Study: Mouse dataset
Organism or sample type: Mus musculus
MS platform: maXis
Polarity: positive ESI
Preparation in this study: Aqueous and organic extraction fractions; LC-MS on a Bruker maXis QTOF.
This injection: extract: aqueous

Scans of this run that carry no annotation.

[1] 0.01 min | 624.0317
[477.9875, 4],[540.0045, 12],[558.0168, 4],[622.0277, 100]

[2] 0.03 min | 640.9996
[125.9944, 15],[290.9174, 16],[330.9346, 17],[332.9797, 16],[333.9100, 17],[365.8116, 21],[388.9481, 18],[417.9656, 17],[491.9194, 15],[510.4309, 19],[530.5258, 21],[540.0091, 16],[542.0129, 15],[545.0963, 15],[548.8805, 22],[557.9022, 17],[580.9485, 15],[582.0290, 27],[586.8492, 20],[602.0170, 100],[603.0223, 18],[619.9722, 16]

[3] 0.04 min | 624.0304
[477.9870, 5],[540.0036, 11],[558.0141, 5],[622.0280, 100]

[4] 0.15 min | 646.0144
[319.1836, 6],[325.8600, 6],[337.2093, 6],[339.2113, 6],[344.9499, 6],[349.9952, 10],[355.2197, 6],[369.4519, 8],[393.9882, 6],[440.0044, 11],[447.8120, 6],[464.8767, 7],[480.4485, 8],[501.7584, 7],[506.9744, 8],[508.9749, 9],[565.1269, 8],[567.2343, 7],[590.8768, 6],[622.0562, 7],[643.8955, 6],[644.0046, 100]

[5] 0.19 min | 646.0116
[133.0997, 6],[136.0711, 6],[236.9120, 5],[298.2269, 7],[348.1954, 5],[363.9525, 6],[400.7802, 8],[408.9856, 6],[437.8820, 5],[494.4871, 6],[499.1538, 6],[530.1773, 6],[536.9027, 6],[537.8208, 5],[539.1417, 12],[548.7358, 6],[578.9114, 8],[599.0272, 6],[602.0300, 5],[603.9913, 5],[642.8606, 7],[644.0077, 100]

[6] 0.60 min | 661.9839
[137.0419, 7],[177.0321, 8],[184.0996, 9],[209.0068, 10],[231.0431, 9],[256.0836, 6],[259.1114, 14],[293.0973, 21],[306.0751, 10],[335.0871, 9],[359.1037, 7],[375.0185, 7],[419.0977, 8],[437.1508, 65],[438.1551, 20],[454.1377, 8],[491.1646, 9],[535.1176, 10],[566.1942, 100],[567.1945, 9],[589.1318, 9],[646.1732, 7]

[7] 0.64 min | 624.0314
[477.9861, 5],[540.0039, 14],[558.0164, 5],[622.0284, 100]

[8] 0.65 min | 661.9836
[177.0341, 17],[184.1006, 12],[185.9608, 8],[203.0973, 7],[209.0043, 10],[231.0435, 10],[254.0597, 9],[259.1141, 9],[260.0519, 7],[261.1231, 14],[293.0991, 36],[335.0758, 17],[419.1484, 8],[437.1515, 100],[438.1474, 11],[464.1223, 7],[535.1223, 22],[548.1788, 11],[566.1956, 75],[567.1894, 9],[589.1382, 8],[622.0260, 10]

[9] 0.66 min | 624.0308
[477.9881, 6],[540.0051, 13],[558.0143, 5],[622.0281, 100]

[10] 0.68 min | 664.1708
[137.0457, 12],[163.0657, 11],[177.0325, 19],[184.0736, 11],[231.0425, 11],[261.1182, 14],[293.0994, 32],[294.0978, 11],[308.0816, 11],[325.1058, 16],[335.0825, 11],[437.1513, 100],[438.1519, 18],[475.9934, 11],[491.1675, 13],[535.1248, 15],[548.1793, 29],[566.1936, 66],[567.1913, 28],[589.1314, 11],[622.0226, 24],[664.1707, 39]

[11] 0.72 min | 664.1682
[159.0618, 12],[177.0338, 24],[184.0715, 12],[184.0998, 25],[199.0674, 14],[261.1216, 13],[293.1017, 26],[294.0969, 13],[359.0883, 14],[380.1243, 14],[437.1530, 100],[438.1484, 26],[439.1592, 18],[491.1577, 14],[503.1626, 20],[535.1223, 26],[549.1743, 15],[566.1903, 82],[567.1940, 17],[568.1930, 29],[622.0319, 29],[664.1626, 39]

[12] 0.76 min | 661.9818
[158.0374, 15],[177.0344, 18],[183.1234, 17],[231.0392, 26],[259.1150, 17],[293.0957, 16],[306.0674, 26],[373.1798, 17],[382.1527, 16],[399.0930, 17],[423.7225, 15],[433.1725, 15],[437.1463, 28],[438.1506, 24],[440.1092, 15],[442.9822, 21],[503.1642, 20],[535.1209, 38],[548.1975, 19],[566.1967, 100],[567.2042, 43],[584.7109, 16]

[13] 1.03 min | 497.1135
[136.0629, 100],[138.0679, 13],[142.0813, 18],[152.0561, 16],[155.0785, 13],[175.9805, 13],[177.0315, 26],[178.0708, 14],[184.0954, 18],[187.0822, 13],[248.1104, 14],[257.9940, 14],[261.1244, 32],[263.0889, 15],[282.1683, 15],[286.0936, 13],[288.0541, 16],[293.0910, 17],[328.1380, 13],[386.0135, 15],[460.7606, 17],[488.0863, 13]

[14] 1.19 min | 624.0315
[477.9886, 5],[540.0042, 11],[622.0284, 100]

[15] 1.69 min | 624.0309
[477.9877, 5],[540.0037, 12],[622.0284, 100]

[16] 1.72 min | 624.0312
[477.9882, 4],[540.0042, 12],[622.0280, 100]

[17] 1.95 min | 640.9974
[125.9385, 30],[152.0501, 27],[216.0980, 47],[221.0952, 28],[226.1127, 26],[246.9332, 28],[248.9765, 28],[280.8961, 25],[296.0724, 29],[299.9892, 35],[332.8887, 26],[336.9579, 27],[405.0507, 28],[410.0689, 26],[415.1099, 28],[423.1323, 29],[439.2031, 34],[457.1635, 25],[473.4810, 27],[483.7213, 26],[516.0276, 32],[602.0186, 100]

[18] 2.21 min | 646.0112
[129.1390, 16],[140.0723, 13],[148.0620, 12],[161.0564, 12],[167.0902, 13],[175.1130, 13],[204.0938, 13],[227.1973, 16],[302.1267, 12],[314.1610, 13],[335.2604, 14],[338.1052, 13],[403.8579, 14],[425.5019, 14],[449.2154, 13],[455.4333, 13],[463.0063, 13],[469.2681, 14],[524.0893, 16],[535.9208, 13],[543.7772, 13],[644.0108, 100]

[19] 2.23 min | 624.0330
[477.9879, 4],[540.0034, 10],[622.0283, 100]

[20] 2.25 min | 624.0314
[477.9870, 4],[540.0041, 12],[558.0152, 4],[622.0275, 100]

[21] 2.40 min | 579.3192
[143.0536, 8],[143.0750, 9],[166.0911, 8],[210.0883, 9],[239.1491, 49],[240.1530, 8],[241.1235, 8],[244.1649, 8],[249.1306, 8],[255.1380, 8],[267.1853, 10],[310.1895, 10],[404.9028, 8],[410.1619, 8],[432.2568, 15],[437.1455, 9],[437.2058, 8],[463.2304, 9],[485.2461, 8],[497.1153, 8],[534.0892, 8],[579.3250, 100]

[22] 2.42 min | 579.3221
[120.0852, 15],[131.0786, 10],[136.0720, 15],[183.1179, 15],[185.0939, 13],[195.1139, 15],[225.1294, 10],[230.1067, 14],[239.1484, 51],[240.1449, 23],[256.1769, 26],[293.1465, 12],[310.1831, 19],[316.1563, 20],[425.8842, 10],[430.1442, 10],[432.2601, 27],[433.2620, 10],[463.2316, 17],[480.2572, 16],[502.1691, 10],[579.3217, 100]

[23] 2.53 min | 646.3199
[129.1013, 43],[141.1006, 27],[169.0972, 52],[224.1063, 34],[240.1297, 28],[241.1332, 25],[242.1088, 25],[283.1744, 24],[313.1457, 30],[319.1518, 25],[366.1771, 31],[373.1467, 26],[375.1865, 38],[384.1881, 70],[402.1364, 25],[427.2348, 25],[524.2724, 27],[526.2565, 29],[552.2821, 34],[634.8178, 27],[644.0079, 100],[644.3293, 24]

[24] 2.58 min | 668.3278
[129.1020, 46],[136.0787, 19],[141.1044, 32],[143.0784, 26],[148.0597, 16],[159.0745, 63],[169.0968, 38],[170.1043, 17],[201.0872, 21],[216.0974, 21],[217.0809, 16],[240.1326, 36],[242.1124, 23],[313.1469, 26],[321.1530, 16],[356.1895, 15],[366.1815, 20],[384.1827, 37],[428.2449, 15],[552.2739, 22],[595.2694, 20],[622.0241, 100]

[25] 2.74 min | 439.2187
[102.0558, 52],[110.0740, 35],[124.0738, 20],[129.1021, 100],[138.0636, 23],[139.0831, 21],[152.0553, 21],[153.0649, 29],[153.1009, 22],[155.0805, 37],[171.1137, 23],[173.0924, 58],[181.0588, 37],[183.0748, 43],[186.1236, 20],[199.0706, 39],[217.0817, 66],[234.1220, 23],[271.1742, 21],[284.1271, 20],[336.2042, 22],[350.2146, 21]

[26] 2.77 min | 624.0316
[477.9886, 4],[540.0051, 11],[558.0145, 4],[622.0283, 100]

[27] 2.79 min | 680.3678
[115.0877, 9],[129.1010, 6],[173.1278, 11],[183.1230, 6],[188.1001, 6],[200.0924, 5],[201.1192, 8],[259.0951, 6],[284.0036, 5],[298.1539, 5],[340.1919, 7],[357.2306, 12],[411.2470, 5],[463.2321, 8],[481.2582, 7],[487.2876, 6],[533.3105, 14],[534.2974, 7],[622.0287, 52],[623.0317, 11],[636.3392, 8],[680.3703, 100]

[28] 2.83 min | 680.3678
[96.0455, 9],[129.1029, 13],[169.0935, 10],[173.1287, 23],[226.1218, 9],[226.1545, 11],[244.1174, 10],[340.1940, 17],[358.2298, 11],[362.4471, 9],[428.2654, 15],[436.1640, 9],[468.1751, 8],[507.7098, 11],[533.2906, 10],[540.0051, 11],[550.2628, 10],[622.0239, 100],[623.0275, 10],[636.3467, 10],[664.3624, 11],[680.3663, 89]

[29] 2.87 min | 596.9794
[101.0711, 11],[129.1013, 57],[130.1081, 12],[136.0746, 21],[171.1097, 13],[187.1424, 100],[188.1432, 12],[195.1083, 11],[200.1071, 10],[212.1366, 13],[216.0967, 14],[230.1522, 11],[240.1033, 14],[240.1310, 10],[325.1436, 10],[327.1973, 9],[369.1814, 10],[371.1834, 10],[525.6039, 22],[526.2699, 12],[542.3062, 9],[549.2785, 22]

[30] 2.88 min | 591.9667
[102.0578, 41],[106.0514, 42],[110.0698, 35],[129.1017, 100],[136.0691, 27],[167.0785, 37],[187.0679, 29],[187.1440, 33],[199.0684, 37],[216.1320, 44],[217.0787, 33],[240.1041, 29],[240.1324, 39],[303.1405, 39],[368.1500, 30],[369.1807, 32],[384.1986, 31],[471.7218, 30],[487.2940, 28],[535.7755, 44],[589.2999, 34],[590.2498, 30]

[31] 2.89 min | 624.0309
[477.9875, 5],[540.0038, 11],[622.0287, 100]

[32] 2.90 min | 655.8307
[101.0680, 23],[110.0716, 24],[129.1015, 100],[140.0705, 30],[185.0928, 39],[199.1039, 29],[203.1005, 49],[230.1119, 31],[230.1503, 25],[231.0958, 24],[240.1328, 32],[327.2000, 28],[398.2031, 25],[442.2241, 27],[453.2284, 29],[471.2344, 25],[473.2176, 24],[509.7453, 25],[526.2675, 23],[583.2942, 29],[606.2392, 23],[652.3073, 23]

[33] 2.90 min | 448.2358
[112.0848, 18],[116.0744, 17],[129.1009, 55],[143.1203, 16],[148.0562, 14],[155.0742, 13],[168.1057, 14],[171.1121, 28],[173.1295, 14],[175.1178, 13],[185.0897, 20],[186.1211, 13],[187.1423, 100],[188.1451, 35],[213.0828, 20],[216.1359, 16],[226.1160, 13],[230.1478, 21],[240.1318, 23],[258.1043, 17],[378.1431, 13],[444.2483, 13]

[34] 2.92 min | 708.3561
[129.1014, 100],[139.0866, 13],[159.0783, 16],[183.1488, 17],[187.0714, 15],[198.1245, 14],[213.0879, 13],[213.1230, 13],[216.1338, 18],[230.1134, 14],[240.1347, 32],[258.1070, 15],[313.1863, 28],[327.1631, 13],[368.1507, 12],[424.2219, 12],[442.2264, 21],[480.2421, 29],[520.2535, 15],[571.3113, 19],[585.3076, 22],[588.2997, 12]

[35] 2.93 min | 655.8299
[129.1018, 100],[171.1156, 24],[185.0887, 26],[187.1053, 40],[195.0741, 29],[195.1086, 34],[203.1036, 52],[216.1307, 25],[230.1109, 21],[231.0943, 41],[240.1323, 34],[258.1110, 28],[258.1411, 28],[326.1751, 32],[332.1537, 24],[344.1843, 23],[391.1913, 23],[414.2839, 26],[424.2245, 24],[649.3013, 26],[654.0873, 21],[654.3134, 24]

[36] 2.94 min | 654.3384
[113.0722, 21],[129.1009, 100],[183.1449, 35],[185.0914, 21],[187.1448, 20],[195.1112, 30],[203.1010, 55],[208.1035, 24],[212.1063, 26],[230.1087, 22],[231.0976, 45],[240.1329, 44],[257.1185, 20],[258.1068, 26],[265.1335, 22],[369.1656, 28],[460.1974, 20],[525.6101, 21],[585.3074, 22],[598.3076, 22],[652.2941, 26],[652.7858, 21]

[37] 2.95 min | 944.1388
[115.0894, 11],[129.1018, 11],[313.1819, 15],[344.1503, 12],[359.1947, 12],[386.2044, 12],[442.2320, 15],[471.2375, 15],[511.7498, 15],[514.7766, 12],[520.2561, 12],[528.7697, 16],[571.8037, 20],[585.8114, 13],[619.2963, 11],[845.4324, 14],[856.4377, 11],[909.1171, 14],[938.1504, 17],[938.4736, 12],[938.8096, 19],[944.1434, 100]

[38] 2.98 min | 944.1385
[129.1021, 40],[200.0993, 19],[313.1908, 50],[359.1897, 21],[363.1367, 23],[409.1754, 16],[471.7382, 18],[528.7687, 37],[571.3069, 28],[572.3121, 22],[576.7986, 22],[585.3087, 31],[585.8105, 20],[588.2996, 18],[741.3962, 21],[805.9014, 25],[831.4055, 18],[846.4447, 16],[856.9243, 18],[913.4650, 19],[937.8060, 19],[944.1357, 100]

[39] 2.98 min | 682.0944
[121.0783, 14],[129.1016, 25],[144.0625, 12],[157.0982, 11],[163.1014, 11],[173.0878, 13],[198.0887, 13],[250.0867, 13],[288.0429, 12],[288.1206, 12],[311.2025, 12],[357.2215, 12],[363.1599, 12],[386.7028, 11],[467.1975, 12],[574.2243, 13],[587.7615, 11],[612.1880, 13],[613.3508, 12],[622.0276, 100],[623.0272, 15],[680.3705, 15]

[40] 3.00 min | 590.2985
[102.0559, 31],[129.1017, 100],[136.0590, 28],[140.0679, 32],[157.0949, 33],[171.1156, 28],[185.0925, 27],[187.1438, 30],[195.1140, 28],[203.1013, 87],[208.1046, 28],[216.1303, 61],[217.0794, 31],[230.1118, 34],[231.0982, 38],[240.1356, 48],[258.1049, 39],[313.1891, 40],[369.1789, 39],[390.2055, 27],[466.2179, 32],[515.2502, 29]

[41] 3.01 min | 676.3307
[101.0700, 28],[102.0526, 29],[106.0467, 60],[129.1007, 99],[140.0696, 27],[168.0663, 30],[185.0872, 35],[187.0707, 43],[195.1117, 41],[203.1008, 79],[211.1147, 29],[213.0874, 61],[217.0784, 35],[223.1065, 30],[231.0946, 100],[240.1330, 47],[258.1060, 56],[332.1458, 27],[355.1596, 27],[447.2106, 36],[507.7721, 33],[601.2932, 28]

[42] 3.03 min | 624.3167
[477.9868, 5],[540.0042, 12],[558.0147, 5],[622.0275, 100]

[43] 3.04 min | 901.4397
[129.1021, 16],[185.0907, 16],[203.0999, 26],[212.1373, 11],[230.1132, 17],[231.0970, 43],[258.1073, 14],[313.1868, 21],[460.1956, 12],[464.7191, 21],[473.1917, 11],[507.2694, 17],[585.3087, 11],[589.2423, 14],[619.3043, 13],[748.3469, 16],[792.9134, 13],[795.3615, 11],[830.8832, 16],[831.3787, 39],[832.3755, 21],[901.4468, 100]

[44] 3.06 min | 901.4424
[101.0700, 9],[129.1008, 24],[185.0898, 16],[203.1024, 23],[217.0780, 11],[230.1124, 10],[231.0949, 37],[240.1319, 12],[258.1408, 9],[313.1867, 21],[332.1436, 11],[359.1588, 13],[416.1866, 12],[464.7214, 12],[507.2645, 9],[601.2960, 9],[831.3791, 23],[832.3906, 12],[849.4342, 9],[895.4388, 11],[896.0936, 10],[901.4401, 100]

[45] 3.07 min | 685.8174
[129.1010, 57],[185.0927, 26],[195.0757, 23],[203.1013, 100],[213.0890, 27],[226.1173, 25],[230.1115, 41],[231.0955, 75],[243.1391, 23],[316.1406, 22],[332.1453, 22],[416.1829, 29],[416.6896, 42],[456.2041, 22],[464.7213, 21],[465.2240, 32],[487.2472, 23],[584.2787, 26],[601.2890, 22],[622.0248, 99],[623.0308, 46],[682.3026, 24]

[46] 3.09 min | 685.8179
[102.0527, 13],[119.0798, 13],[129.1019, 45],[185.0899, 24],[187.0685, 17],[203.0995, 41],[213.0829, 13],[216.1298, 18],[230.1077, 13],[231.0969, 29],[232.0939, 13],[332.1458, 14],[442.2189, 14],[444.2191, 14],[465.2132, 25],[533.2195, 17],[540.0081, 27],[550.8646, 13],[602.0291, 18],[622.0271, 100],[640.2624, 18],[683.3538, 17]

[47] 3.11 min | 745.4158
[110.0699, 6],[129.1032, 6],[215.1393, 7],[225.1281, 4],[240.1365, 5],[243.1314, 4],[248.1234, 6],[253.1638, 17],[382.1998, 4],[399.2326, 7],[400.2402, 5],[471.3005, 6],[507.2711, 4],[617.3594, 8],[647.3049, 4],[656.3289, 4],[701.4143, 4],[705.9713, 4],[728.3996, 6],[729.4005, 5],[743.3411, 6],[745.4171, 100]

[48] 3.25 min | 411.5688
[120.0793, 40],[129.1018, 62],[130.0818, 18],[130.1080, 22],[136.0750, 100],[141.1012, 17],[169.0962, 19],[169.1348, 22],[184.0665, 17],[197.1279, 16],[207.1114, 19],[213.0812, 15],[226.1567, 44],[231.0427, 17],[244.1239, 20],[253.0840, 17],[254.1580, 16],[266.1650, 19],[271.1817, 23],[329.1831, 17],[341.2331, 21],[354.1296, 16]

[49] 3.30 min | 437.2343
[102.0526, 6],[110.0680, 12],[127.0865, 11],[129.1006, 17],[136.0749, 9],[152.0522, 6],[164.9928, 6],[166.0959, 7],[169.1006, 8],[175.1209, 6],[187.1124, 8],[187.1447, 8],[195.1093, 7],[198.1255, 8],[200.1472, 6],[215.1367, 10],[228.1265, 6],[235.0276, 6],[245.0764, 6],[272.1689, 5],[295.1115, 5],[437.2322, 100]

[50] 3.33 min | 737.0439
[129.1006, 54],[130.1045, 20],[136.0769, 25],[143.1187, 23],[171.1134, 19],[187.0710, 32],[188.1070, 20],[217.0791, 20],[227.0633, 52],[228.0632, 21],[240.1453, 24],[245.0784, 37],[258.1057, 22],[268.0899, 26],[275.2097, 27],[288.1157, 34],[316.1121, 100],[387.1497, 71],[388.1425, 25],[484.1786, 20],[644.0284, 20],[645.4216, 21]

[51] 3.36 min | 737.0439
[114.0640, 18],[129.1030, 31],[147.1147, 16],[175.0718, 16],[189.0863, 20],[217.0809, 18],[227.0637, 40],[227.1096, 18],[245.0749, 30],[248.1554, 23],[252.1019, 17],[268.0869, 28],[286.1090, 18],[288.1173, 44],[316.1123, 100],[317.1155, 28],[346.1379, 16],[369.1415, 19],[387.1519, 43],[388.1529, 27],[486.2147, 31],[487.2126, 16]

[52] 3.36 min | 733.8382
[129.1049, 33],[136.0755, 13],[159.0720, 16],[170.0906, 13],[173.1280, 13],[187.0696, 12],[217.0791, 17],[227.0671, 52],[243.1267, 15],[245.0756, 38],[258.1060, 14],[286.1030, 22],[288.1211, 30],[316.1133, 100],[317.1154, 31],[349.2072, 18],[387.1482, 48],[428.2329, 13],[442.1791, 12],[462.2812, 12],[484.1640, 13],[486.2167, 20]

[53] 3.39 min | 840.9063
[129.1029, 50],[177.0531, 25],[245.0815, 23],[256.1246, 18],[347.1552, 19],[408.1695, 22],[448.2086, 18],[491.0794, 26],[495.2509, 18],[512.2354, 18],[530.2400, 26],[547.3063, 18],[578.3138, 18],[587.2782, 24],[609.8168, 18],[640.0439, 19],[657.3130, 22],[769.5215, 18],[801.3932, 20],[818.9111, 18],[832.3820, 26],[840.9148, 100]

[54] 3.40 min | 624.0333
[477.9875, 5],[540.0040, 12],[622.0286, 100]

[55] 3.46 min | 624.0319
[540.0052, 11],[622.0290, 100]

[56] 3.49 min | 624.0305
[477.9889, 4],[540.0049, 11],[622.0287, 100]

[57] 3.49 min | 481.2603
[110.0700, 16],[120.0807, 5],[128.1078, 7],[129.1017, 13],[136.0747, 7],[153.0658, 7],[155.0785, 8],[159.0879, 7],[170.0659, 5],[177.0835, 6],[209.1032, 5],[216.0930, 6],[221.1302, 6],[227.1051, 5],[232.7630, 6],[240.1382, 6],[242.1532, 5],[344.2225, 6],[388.9838, 6],[389.2288, 5],[403.1429, 5],[481.2576, 100]

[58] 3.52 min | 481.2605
[110.0685, 29],[119.0493, 24],[120.0835, 20],[129.1015, 28],[130.0522, 18],[130.0862, 21],[136.0796, 27],[144.0169, 14],[145.0601, 15],[195.1083, 27],[199.0870, 22],[226.1196, 21],[240.1350, 17],[259.1073, 19],[265.0880, 21],[279.1081, 16],[310.1591, 15],[357.2109, 17],[386.7128, 15],[426.2440, 18],[447.2272, 15],[481.2633, 100]

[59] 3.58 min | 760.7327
[129.1014, 100],[147.1139, 11],[185.0854, 8],[201.0910, 10],[209.0981, 10],[213.0848, 23],[226.1154, 23],[227.0947, 9],[244.1289, 16],[275.2036, 14],[314.1692, 9],[329.2083, 8],[344.1271, 16],[355.1580, 9],[373.1777, 10],[415.1583, 12],[459.2553, 8],[516.2126, 12],[544.2061, 8],[731.5078, 15],[754.4062, 9],[760.7342, 40]

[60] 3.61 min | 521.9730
[110.0713, 34],[120.0771, 20],[129.1020, 100],[130.0478, 20],[136.0744, 26],[141.0977, 20],[153.0634, 24],[155.0802, 21],[169.1343, 23],[171.0811, 22],[199.1110, 21],[209.1319, 22],[215.1316, 22],[219.0801, 21],[231.0918, 21],[249.0586, 20],[254.1443, 23],[255.1064, 26],[300.1725, 23],[328.1026, 22],[369.1650, 23],[493.2570, 21]

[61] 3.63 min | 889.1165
[129.1041, 7],[143.0785, 7],[143.1139, 7],[171.1121, 6],[187.0703, 8],[201.1240, 5],[227.0656, 35],[240.1339, 5],[245.0764, 24],[258.1053, 11],[286.1032, 5],[288.1174, 27],[298.1034, 10],[316.1127, 100],[317.1160, 14],[318.1202, 7],[387.1498, 65],[388.1534, 25],[486.2158, 13],[551.3286, 6],[760.0571, 5],[889.1185, 22]

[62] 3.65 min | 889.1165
[129.1014, 9],[189.0835, 7],[227.0638, 27],[228.0638, 7],[245.0748, 23],[248.1244, 6],[274.1049, 6],[286.1060, 7],[286.1328, 9],[288.1175, 27],[316.1130, 100],[317.1141, 18],[369.1374, 9],[387.1493, 65],[388.1534, 19],[389.1608, 6],[486.2207, 8],[487.2240, 6],[760.4032, 7],[760.7334, 9],[761.4109, 7],[889.1191, 25]

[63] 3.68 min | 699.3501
[129.1001, 66],[136.0709, 31],[143.1165, 29],[148.0600, 25],[169.0949, 30],[175.1150, 30],[187.0706, 40],[189.0897, 29],[195.1111, 26],[217.0826, 29],[227.0661, 100],[229.1193, 46],[245.0721, 60],[258.1044, 38],[259.0882, 24],[288.1162, 54],[316.1149, 51],[369.1342, 28],[373.1310, 23],[387.1521, 50],[622.0291, 31],[697.3048, 26]
